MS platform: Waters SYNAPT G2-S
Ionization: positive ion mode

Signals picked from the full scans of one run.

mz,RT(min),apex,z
686.183,10.44,4.8e2,-
434.192,10.44,4.1e2,-
559.233,10.44,8.2e2,1
462.182,10.44,4.3e2,-
359.119,10.45,6.1e2,-
577.248,10.45,6.0e2,-
400.134,10.45,5.3e2,-
324.150,10.45,5.7e2,-
581.285,10.46,4.9e2,-
471.171,10.46,4.5e2,-
510.249,10.46,4.0e2,-
435.175,10.46,7.4e2,-
501.186,10.46,6.5e2,-
319.125,10.46,4.8e2,-
412.212,10.47,4.6e2,-
275.091,10.47,4.6e2,-
610.171,10.47,8.1e2,-
324.145,10.47,8.0e2,-
348.317,10.47,6.4e2,-
762.206,10.47,4.2e2,-
599.293,10.49,5.4e2,-
907.231,10.50,5.4e2,-
430.159,10.50,4.4e2,1
320.110,10.50,4.6e2,-
557.214,10.50,4.4e2,-
84.043,10.50,4.3e2,-
409.176,10.51,5.4e2,-
397.136,10.51,4.6e2,-
364.138,10.51,4.7e2,-
625.317,10.51,4.4e2,-
416.149,10.53,5.0e2,-
246.076,10.53,4.1e2,-
356.112,10.53,5.0e2,-
983.261,10.53,4.1e2,-
241.268,10.54,5.6e2,-
130.048,10.54,5.3e2,-
245.110,10.54,4.0e2,-
718.341,10.54,4.2e2,-
359.114,10.54,5.2e2,-
110.070,10.54,4.1e2,-
326.373,10.55,6.2e2,-
485.201,10.55,5.2e2,-
400.138,10.55,5.2e2,-
324.149,10.55,4.8e2,-
550.243,10.55,6.9e2,-
648.282,10.55,5.6e2,1
752.222,10.55,5.3e2,-
410.173,10.55,4.8e2,-
270.141,10.55,5.1e2,-
433.157,10.56,6.5e2,-
524.218,10.56,5.2e2,-
1055.281,10.56,4.0e2,-
430.153,10.56,7.0e2,-
242.280,10.56,5.9e2,-
687.187,10.56,4.4e2,-
341.176,10.56,4.0e2,-
981.259,10.57,7.2e2,-
697.359,10.57,5.6e2,-
536.158,10.57,4.4e2,-
435.171,10.59,7.4e2,-
329.100,10.59,6.4e2,-
111.090,10.59,4.0e2,-
982.256,10.60,6.6e2,-
231.058,10.60,5.4e2,-
489.179,10.60,4.1e2,-
364.136,10.61,4.5e2,-
206.991,10.61,7.2e2,-
670.327,10.61,7.1e2,-
395.191,10.61,6.3e2,-
268.294,10.61,4.6e2,-
489.185,10.61,4.6e2,-
466.228,10.62,7.0e2,-
162.074,10.62,5.2e2,-
304.080,10.62,4.5e2,-
533.235,10.62,4.2e2,-
102.054,10.62,6.1e2,-
501.191,10.62,4.7e2,-
439.212,10.62,4.1e2,-
761.207,10.63,8.2e2,-
416.154,10.63,5.9e2,-
536.158,10.63,4.2e2,-
486.180,10.63,5.0e2,-
483.246,10.63,4.1e2,-
1056.274,10.63,4.1e2,-
610.178,10.63,5.0e2,-
909.252,10.63,4.9e2,-
344.110,10.63,4.2e2,-
462.189,10.64,4.6e2,-
435.174,10.64,6.5e2,-
405.163,10.64,5.4e2,-
362.367,10.66,5.0e2,-
241.266,10.66,4.3e2,-
909.241,10.67,5.6e2,-
351.150,10.67,5.4e2,-
557.219,10.67,4.1e2,-
701.302,10.67,5.1e2,1
412.213,10.67,4.8e2,-
453.178,10.67,4.3e2,-
152.069,10.67,4.3e2,-
506.267,10.68,3.9e2,-
180.099,10.68,5.0e2,-
1054.271,10.68,4.8e2,1
577.240,10.68,4.3e2,-
416.154,10.69,6.8e2,-
752.226,10.69,5.2e2,-
433.152,10.69,4.5e2,-
466.217,10.69,4.1e2,-
181.084,10.69,4.0e2,-
909.249,10.70,7.5e2,-
572.224,10.70,6.2e2,-
643.261,10.70,4.1e2,-
982.270,10.70,3.9e2,-
417.164,10.70,7.5e2,-
364.136,10.70,5.3e2,-
515.210,10.70,5.0e2,-
559.232,10.71,8.2e2,-
466.223,10.72,7.4e2,-
493.225,10.72,4.3e2,-
480.208,10.72,4.1e2,-
696.349,10.72,7.6e2,-
416.149,10.72,6.5e2,-
303.085,10.72,4.7e2,-
610.173,10.72,7.2e2,-
362.363,10.73,7.5e2,-
439.210,10.73,5.7e2,-
564.260,10.73,4.3e2,-
348.065,10.73,4.0e2,-
604.273,10.74,4.1e2,-
258.276,10.74,5.2e2,-
557.216,10.74,4.6e2,-
835.232,10.74,5.2e2,-
687.188,10.75,3.9e2,-
501.190,10.76,5.5e2,-
375.092,10.76,4.9e2,-
444.172,10.76,7.6e2,-
983.263,10.76,5.2e2,-
182.956,10.76,4.0e2,-
324.149,10.76,6.3e2,-
286.307,10.76,5.2e2,-
761.199,10.77,5.4e2,-
252.119,10.77,4.0e2,-
345.083,10.78,4.7e2,-
268.296,10.78,6.8e2,-
674.304,10.78,5.1e2,-
320.110,10.78,4.3e2,-
127.074,10.78,4.0e2,-
361.138,10.78,4.7e2,-
304.080,10.78,4.6e2,-
363.154,10.78,4.2e2,-
603.272,10.79,5.8e2,-
422.188,10.79,5.3e2,-
400.136,10.79,5.0e2,-
453.181,10.79,4.9e2,-
576.262,10.79,4.2e2,-
908.248,10.79,6.9e2,-
430.154,10.79,5.7e2,-
588.200,10.79,4.1e2,-
485.198,10.79,5.9e2,-
416.151,10.79,5.0e2,-
268.260,10.79,4.1e2,-
280.092,10.79,4.0e2,-
559.227,10.80,7.8e2,-
409.173,10.80,5.5e2,-
489.180,10.80,4.3e2,-
295.123,10.80,4.8e2,-
452.203,10.80,4.1e2,-
329.105,10.81,6.7e2,-
395.185,10.81,5.8e2,-
493.224,10.86,4.9e2,-
564.258,10.86,4.4e2,-
560.231,10.86,4.6e2,-
324.144,10.86,6.5e2,-
833.218,10.86,6.0e2,-
910.242,10.86,4.2e2,-
752.227,10.87,4.8e2,-
277.113,10.87,4.6e2,-
483.249,10.87,4.3e2,-
621.280,10.87,4.5e2,-
493.229,10.87,4.6e2,-
652.318,10.87,4.0e2,-
230.245,10.88,4.5e2,-
324.152,10.88,4.0e2,-
981.260,10.88,6.7e2,-
375.089,10.88,5.1e2,-
374.334,10.88,4.3e2,-
581.282,10.89,4.2e2,-
506.207,10.89,7.8e2,-
409.176,10.89,7.2e2,-
462.182,10.89,5.4e2,-
604.268,10.89,5.0e2,-
577.241,10.90,5.1e2,-
489.200,10.90,4.0e2,-
480.211,10.90,5.2e2,-
751.226,10.90,5.1e2,-
489.189,10.90,4.7e2,-
361.135,10.90,4.6e2,-
631.263,10.90,4.3e2,-
232.135,10.90,4.3e2,-
280.112,10.91,5.8e2,-
537.257,10.91,4.6e2,-
416.153,10.91,4.0e2,-
180.996,10.91,4.1e2,-
701.307,10.91,4.9e2,-
356.110,10.92,5.2e2,-
414.156,10.92,4.3e2,-
761.207,10.92,6.6e2,-
364.135,10.92,4.8e2,-
752.230,10.92,4.5e2,-
466.221,10.92,6.1e2,-
416.149,10.92,4.7e2,-
471.171,10.92,4.5e2,-
324.148,10.93,7.8e2,-
523.238,10.93,4.2e2,-
262.147,10.93,6.8e2,-
505.224,10.93,4.5e2,-
400.135,10.94,7.5e2,-
307.125,10.94,7.1e2,-
374.136,10.94,5.6e2,-
452.204,10.94,5.4e2,-
378.160,10.94,4.8e2,-
604.272,10.94,4.8e2,-
485.198,10.94,4.8e2,-
405.164,10.94,4.7e2,-
422.186,10.94,4.7e2,-
412.212,10.94,4.6e2,-
611.173,10.94,4.2e2,-
374.338,10.94,3.9e2,-
524.216,10.95,6.1e2,-
557.218,10.95,5.9e2,-
982.271,10.95,4.3e2,-
487.499,10.95,8.0e2,-
572.226,10.95,6.1e2,-
834.235,10.95,6.1e2,-
351.145,10.95,4.2e2,-
319.127,10.95,7.9e2,-
980.270,10.95,5.4e2,-
556.232,10.95,5.3e2,-
564.261,10.95,4.6e2,-
328.114,10.95,4.0e2,-
435.172,10.96,6.9e2,-
835.226,10.96,7.6e2,-
352.209,10.96,4.6e2,-
417.169,10.96,4.1e2,-
280.113,10.97,6.6e2,-
462.205,10.97,4.5e2,-
834.214,10.97,4.4e2,-
444.176,10.97,7.7e2,-
480.214,10.97,5.9e2,-
981.261,10.97,6.6e2,-
359.117,10.97,6.1e2,-
170.975,10.97,5.3e2,-
750.367,10.97,4.7e2,-
576.259,10.97,4.5e2,-
183.082,10.97,4.2e2,-
395.191,10.98,7.9e2,-
631.277,10.98,4.0e2,-
556.243,11.00,6.2e2,-
258.276,11.01,6.3e2,-
375.092,11.01,5.5e2,-
268.259,11.01,4.1e2,-
982.259,11.01,6.2e2,-
241.269,11.01,5.9e2,-
503.208,11.01,4.9e2,-
674.312,11.01,4.7e2,-
560.219,11.01,4.4e2,-
643.265,11.01,4.0e2,-
416.151,11.02,5.4e2,-
908.235,11.02,5.3e2,-
280.093,11.02,5.0e2,-
434.186,11.02,5.0e2,-
471.171,11.02,4.6e2,-
506.213,11.02,6.9e2,-
409.171,11.02,4.2e2,-
415.165,11.02,4.0e2,-
479.202,11.03,6.7e2,1
275.091,11.03,6.2e2,-
453.181,11.03,4.9e2,-
670.329,11.03,6.6e2,-
643.258,11.03,4.9e2,-
242.283,11.03,4.1e2,-
329.104,11.04,5.0e2,-
483.247,11.04,4.6e2,-
701.297,11.04,4.2e2,-
517.165,11.04,6.9e2,-
515.207,11.04,4.9e2,-
397.139,11.04,4.1e2,-
232.137,11.05,6.7e2,-
375.091,11.05,6.3e2,-
489.201,11.05,3.9e2,-
390.163,11.05,8.1e2,-
400.138,11.05,8.0e2,-
486.182,11.05,6.3e2,-
604.273,11.05,4.3e2,-
577.244,11.06,6.6e2,-
524.220,11.06,4.6e2,-
506.210,11.06,7.1e2,-
230.245,11.06,4.9e2,-
631.258,11.06,4.2e2,-
363.154,11.06,4.0e2,-
610.173,11.06,7.2e2,-
834.236,11.06,6.8e2,-
374.336,11.06,4.3e2,-
573.230,11.06,4.0e2,-
111.090,11.09,7.5e2,-
452.199,11.09,4.6e2,-
272.091,11.09,4.0e2,-
701.303,11.10,4.9e2,-
262.148,11.10,5.5e2,-
557.216,11.10,4.3e2,-
982.256,11.11,5.8e2,-
270.141,11.11,4.7e2,-
446.134,11.11,4.2e2,-
319.125,11.11,6.2e2,-
466.224,11.12,7.9e2,-
156.960,11.12,6.9e2,-
242.281,11.12,5.7e2,-
772.339,11.12,5.1e2,-
279.129,11.12,4.3e2,-
156.074,11.12,4.1e2,-
234.093,11.12,4.9e2,-
503.205,11.12,4.2e2,-
471.172,11.12,4.2e2,-
489.180,11.12,5.0e2,-
768.390,11.12,4.6e2,-
378.158,11.12,4.4e2,-
309.003,11.12,4.1e2,-
489.193,11.13,4.7e2,-
510.246,11.13,4.5e2,-
412.211,11.13,3.9e2,-
752.224,11.13,5.8e2,-
648.279,11.13,4.8e2,-
415.167,11.13,4.6e2,-
152.069,11.14,5.6e2,-
557.217,11.14,5.4e2,-
275.090,11.14,4.1e2,-
183.038,11.14,4.0e2,-
647.300,11.14,3.9e2,-
835.219,11.14,6.3e2,-
205.032,11.14,4.0e2,-
409.175,11.15,6.4e2,-
480.217,11.15,5.1e2,-
286.306,11.15,4.5e2,-
505.225,11.15,4.2e2,-
262.147,11.15,4.0e2,-
324.141,11.17,5.5e2,-
515.209,11.17,4.4e2,-
719.315,11.17,4.0e2,-
422.188,11.17,7.8e2,-
329.104,11.17,6.1e2,-
906.229,11.17,4.5e2,-
741.364,11.17,4.1e2,-
324.151,11.18,5.2e2,-
328.113,11.18,5.1e2,-
486.180,11.18,5.0e2,-
533.233,11.18,4.6e2,-
578.249,11.18,4.2e2,-
349.325,11.18,4.1e2,-
745.341,11.18,6.0e2,-
489.183,11.19,5.6e2,-
471.176,11.19,5.1e2,-
982.264,11.19,5.0e2,-
564.260,11.19,4.9e2,-
199.982,11.19,4.1e2,-
249.037,11.20,4.6e2,-
368.176,11.20,4.2e2,-
399.158,11.20,4.1e2,-
433.157,11.20,5.8e2,-
159.045,11.20,4.3e2,-
559.229,11.20,7.6e2,1
603.269,11.20,7.6e2,-
320.111,11.20,5.1e2,-
252.120,11.20,4.9e2,-
577.249,11.20,4.6e2,-
363.153,11.20,4.4e2,-
180.996,11.20,4.2e2,-
462.183,11.21,5.9e2,-
351.150,11.21,5.8e2,-
983.259,11.21,4.2e2,-
488.190,11.21,8.1e2,-
572.225,11.21,5.9e2,-
462.204,11.21,4.5e2,-
701.307,11.21,6.5e2,1
741.367,11.21,4.3e2,-
485.196,11.22,5.0e2,-
430.146,11.22,3.9e2,-
434.192,11.23,4.2e2,-
631.255,11.23,4.0e2,-
307.125,11.23,7.9e2,-
488.203,11.23,7.4e2,-
742.364,11.24,4.7e2,-
751.220,11.24,7.8e2,-
324.145,11.24,7.5e2,-
762.204,11.24,4.5e2,-
622.299,11.24,4.3e2,-
524.219,11.24,4.1e2,-
462.195,11.24,4.0e2,-
362.365,11.25,6.8e2,-
400.138,11.25,6.3e2,-
444.172,11.25,7.8e2,1
359.118,11.25,5.8e2,-
